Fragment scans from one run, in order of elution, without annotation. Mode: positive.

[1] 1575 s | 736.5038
69.070 6
309.281 136
310.284 39
701.482 12
701.984 11
702.487 5
734.027 6
734.527 8
736.504 999

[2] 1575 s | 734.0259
67.054 20
69.070 37
81.070 32
83.086 34
93.070 22
95.086 33
97.102 22
265.254 19
271.153 16
309.280 999
310.284 222
311.288 26
353.307 17
393.211 21
701.484 63
701.985 54
702.487 26
734.027 75

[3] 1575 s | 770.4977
90.977 27
226.952 23
362.927 23
430.916 17
701.483 38
701.984 39
702.486 10
714.491 12
714.993 12
715.494 12
727.486 44
728.488 26
736.504 999
737.005 883
737.507 405
738.009 144
738.509 40

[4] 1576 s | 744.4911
309.280 65
714.492 183
714.996 53
742.525 17
744.492 999

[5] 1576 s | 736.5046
69.070 5
309.281 140
310.284 36
701.485 5
734.026 5
734.528 6
736.504 999

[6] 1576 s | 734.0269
67.054 19
69.070 35
81.070 32
83.086 33
95.086 40
97.102 18
109.101 17
265.254 22
271.153 17
309.280 999
310.284 210
311.287 22
349.185 16
353.306 16
393.211 18
701.483 27
701.984 21
734.026 75

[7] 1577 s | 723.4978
283.264 51
284.268 12
309.280 56
310.283 13
688.472 9
692.478 24
692.979 17
721.018 8
721.511 18
723.496 999

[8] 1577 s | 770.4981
90.977 13
226.953 18
362.927 13
430.915 12
701.485 15
702.483 13
727.484 24
728.486 13
736.504 999
737.005 819
737.507 419
738.007 129
738.510 34

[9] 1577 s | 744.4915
265.964 10
309.280 43
310.283 13
714.491 72
714.989 28
742.527 12
744.491 999

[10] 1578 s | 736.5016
69.070 6
83.086 5
309.280 160
310.284 43
311.287 5
734.026 6
734.527 8
736.503 999

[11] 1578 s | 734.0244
67.054 24
69.070 43
81.070 28
83.086 32
93.070 18
95.086 28
97.102 19
109.102 17
265.254 24
271.152 15
309.280 999
310.284 224
311.287 29
342.240 14
353.306 16
393.211 17
437.237 15
734.027 67

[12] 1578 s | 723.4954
283.264 42
284.267 12
309.280 50
310.283 11
692.473 8
721.512 14
723.496 999

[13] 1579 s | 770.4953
90.977 14
226.953 15
362.929 11
727.484 17
728.489 14
736.504 999
737.006 886
737.507 409
738.009 148
738.509 35

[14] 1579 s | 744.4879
309.280 56
310.284 16
714.490 49
714.994 13
744.491 999

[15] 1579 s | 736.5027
69.070 6
83.086 5
95.086 6
309.280 171
310.284 42
311.287 6
734.026 7
734.528 7
736.504 999

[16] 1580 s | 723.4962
283.265 56
284.268 15
309.280 55
310.284 16
692.475 5
692.979 6
721.517 12
723.496 999

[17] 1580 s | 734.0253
67.055 15
69.070 36
81.070 31
83.086 34
93.070 15
95.086 28
97.102 19
109.102 17
121.101 13
265.254 18
271.152 18
309.280 999
310.284 231
311.287 31
349.186 13
353.306 18
393.211 23
734.026 64

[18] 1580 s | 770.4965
226.954 12
727.483 13
728.484 10
736.504 999
737.005 903
737.507 421
738.009 143
738.510 42

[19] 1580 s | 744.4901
226.953 12
265.964 12
309.280 44
310.284 13
714.494 47
714.991 13
742.510 13
744.492 999

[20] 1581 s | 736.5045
69.070 6
83.086 6
309.280 160
310.283 42
311.286 5
734.025 6
734.528 7
736.504 999

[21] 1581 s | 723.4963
283.264 58
284.267 16
309.280 51
310.284 15
721.017 6
721.515 10
723.495 999

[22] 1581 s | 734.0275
67.055 15
69.070 31
81.070 28
83.086 36
93.070 16
95.086 31
97.102 22
109.102 15
121.102 15
265.254 19
309.280 999
310.284 220
311.287 24
349.185 15
353.307 18
393.211 18
731.986 21
734.027 63

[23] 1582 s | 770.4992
727.483 24
728.487 17
736.504 999
737.006 857
737.508 410
738.009 134
738.511 36
739.012 13

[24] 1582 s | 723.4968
283.265 72
284.268 14
309.280 54
310.284 15
721.018 6
721.518 8
723.496 999

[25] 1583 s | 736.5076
309.280 128
310.284 33
734.027 6
734.527 6
736.505 999

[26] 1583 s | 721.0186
67.055 45
69.070 43
81.070 34
83.086 48
95.086 49
97.102 31
109.102 26
133.086 25
239.240 27
271.152 30
283.265 999
284.268 166
309.280 715
310.284 160
311.287 25
721.020 130

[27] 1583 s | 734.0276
67.054 24
69.070 40
81.070 30
83.086 35
93.070 18
95.086 35
97.102 21
109.102 17
265.254 22
309.280 999
310.284 231
311.287 28
353.307 18
393.211 19
731.482 18
731.986 28
732.486 20
734.026 73

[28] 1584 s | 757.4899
309.281 74
723.497 999
723.999 900
724.500 385
725.004 128
725.504 41

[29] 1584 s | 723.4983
283.265 62
284.268 15
309.281 56
310.284 16
721.019 5
721.517 9
723.496 999

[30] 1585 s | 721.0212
69.070 43
71.086 34
81.070 31
83.086 40
95.086 42
97.101 30
283.264 999
284.268 185
309.280 759
310.283 186
721.016 156

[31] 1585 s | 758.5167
309.280 73
723.496 617
723.998 579
724.500 226
725.002 103
756.039 26
756.536 35
758.517 999

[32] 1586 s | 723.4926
283.264 56
284.268 16
309.280 55
310.284 13
721.019 6
721.515 8
723.496 999

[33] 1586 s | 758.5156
309.280 80
310.284 26
723.496 236
723.997 222
724.498 102
725.002 35
725.501 14
756.039 18
756.536 19
758.516 999

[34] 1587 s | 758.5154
309.280 78
310.284 20
723.494 114
723.998 100
724.499 52
725.000 17
756.038 13
756.536 14
758.516 999

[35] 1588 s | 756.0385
69.070 46
81.071 41
83.086 32
89.060 33
95.086 48
97.102 31
271.153 31
309.280 999
310.283 233
723.496 432
723.998 309
724.499 156
724.999 42
756.042 160

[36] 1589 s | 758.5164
309.280 109
310.284 25
723.495 40
723.997 33
724.498 18
725.002 5
756.038 9
756.540 13
758.517 999

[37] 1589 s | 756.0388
67.055 20
69.070 32
81.070 24
83.086 31
93.070 24
95.086 40
109.102 36
121.101 22
287.147 18
309.280 999
310.283 224
311.288 24
353.306 19
393.211 26
723.495 197
723.999 177
724.499 71
756.040 128

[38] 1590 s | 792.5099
723.497 58
723.998 55
724.500 35
736.501 40
737.005 37
758.516 999
759.018 914
759.520 454
760.021 147
760.526 37

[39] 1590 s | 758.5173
309.280 130
310.283 36
723.497 13
723.998 14
724.497 6
756.039 9
756.539 11
758.517 999

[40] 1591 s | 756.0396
67.054 17
69.070 36
81.070 37
83.086 29
95.086 32
97.101 20
109.102 27
265.254 16
309.280 999
310.283 209
311.287 21
349.185 19
393.210 30
437.235 17
723.494 72
723.997 59
724.499 29
756.038 119

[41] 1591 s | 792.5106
723.495 37
723.996 39
724.497 22
736.498 19
758.516 999
759.018 880
759.519 410
760.021 147
760.523 44

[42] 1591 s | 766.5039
309.279 32
727.482 62
728.485 26
736.502 173
737.006 52
766.503 999

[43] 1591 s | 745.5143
283.265 61
309.279 75
714.490 51
714.991 43
745.507 999

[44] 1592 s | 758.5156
69.070 5
83.086 5
309.280 137
310.283 33
311.285 6
723.495 5
756.037 10
756.540 10
758.516 999

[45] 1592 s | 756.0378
67.055 19
69.070 48
81.070 35
83.086 42
89.060 15
93.070 18
95.086 37
97.102 22
265.254 20
309.280 999
310.283 224
311.286 24
349.183 19
353.305 17
393.210 20
723.494 32
723.998 25
756.038 97

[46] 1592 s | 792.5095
723.494 21
723.992 15
758.516 999
759.018 882
759.518 407
760.022 150
760.521 36
761.024 16

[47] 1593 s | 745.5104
283.263 44
309.279 53
310.282 17
714.492 26
714.993 22
745.508 999

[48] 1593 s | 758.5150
69.070 6
309.280 141
310.283 37
756.038 8
756.540 9
758.516 999

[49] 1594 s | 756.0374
67.055 24
69.070 35
81.070 28
83.086 33
93.070 16
95.086 31
97.102 19
109.102 22
265.253 23
291.268 18
309.280 999
310.283 226
311.286 24
349.184 18
353.306 21
393.211 21
723.998 14
756.040 89

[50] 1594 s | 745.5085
283.264 42
284.267 11
309.279 50
310.282 11
714.491 16
745.508 999

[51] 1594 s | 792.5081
758.517 999
759.019 881
759.521 416
760.022 158
760.524 41

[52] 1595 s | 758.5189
69.070 7
309.280 144
310.283 38
756.038 8
756.540 10
758.516 999

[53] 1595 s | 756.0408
67.054 15
69.070 46
81.070 41
83.086 45
93.070 17
95.086 36
97.101 32
109.102 17
265.254 27
271.151 17
309.280 999
310.283 231
311.287 29
349.184 21
353.306 30
393.210 27
753.997 16
756.039 93

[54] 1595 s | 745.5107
81.070 9
283.264 58
284.268 14
309.280 48
310.283 12
714.490 10
743.029 8
743.532 9
745.509 999

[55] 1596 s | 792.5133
758.517 999
759.018 858
759.520 416
760.021 153
760.520 45

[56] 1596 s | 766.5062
90.977 19
226.952 22
309.280 44
727.478 17
736.504 33
737.002 19
766.504 999

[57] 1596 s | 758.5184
69.070 5
309.280 141
310.283 39
311.287 6
756.039 10
756.539 10
758.517 999

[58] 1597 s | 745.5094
226.951 8
283.265 42
284.267 12
309.280 50
310.282 11
743.026 7
743.533 8
745.509 999

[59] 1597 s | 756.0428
67.055 26
69.070 36
81.070 30
83.086 37
95.086 27
97.101 26
109.101 20
121.101 17
265.254 24
309.280 999
310.283 221
311.288 29
342.242 17
353.307 25
393.211 27
753.493 23
753.997 24
756.039 97

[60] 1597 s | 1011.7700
758.515 24
1009.752 54
1011.769 999

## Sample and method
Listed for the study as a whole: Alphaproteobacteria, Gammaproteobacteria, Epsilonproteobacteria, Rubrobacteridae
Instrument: maXis
Study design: Sixty difficult-to-grow marine and terrestrial bacterial strains from four phyla were cultivated and their intracellular metabolomes profiled by LC-MS/MS. The aim was to compare metabolic potential across strains and phyla and pre-select promising producers of novel natural products. The design has one extract per strain and no treatment groups.
This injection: material: bacterial cells; method: C18 reversed phase, positive ESI, maXis QToF; extract: acetone extract of biomass
Dataset: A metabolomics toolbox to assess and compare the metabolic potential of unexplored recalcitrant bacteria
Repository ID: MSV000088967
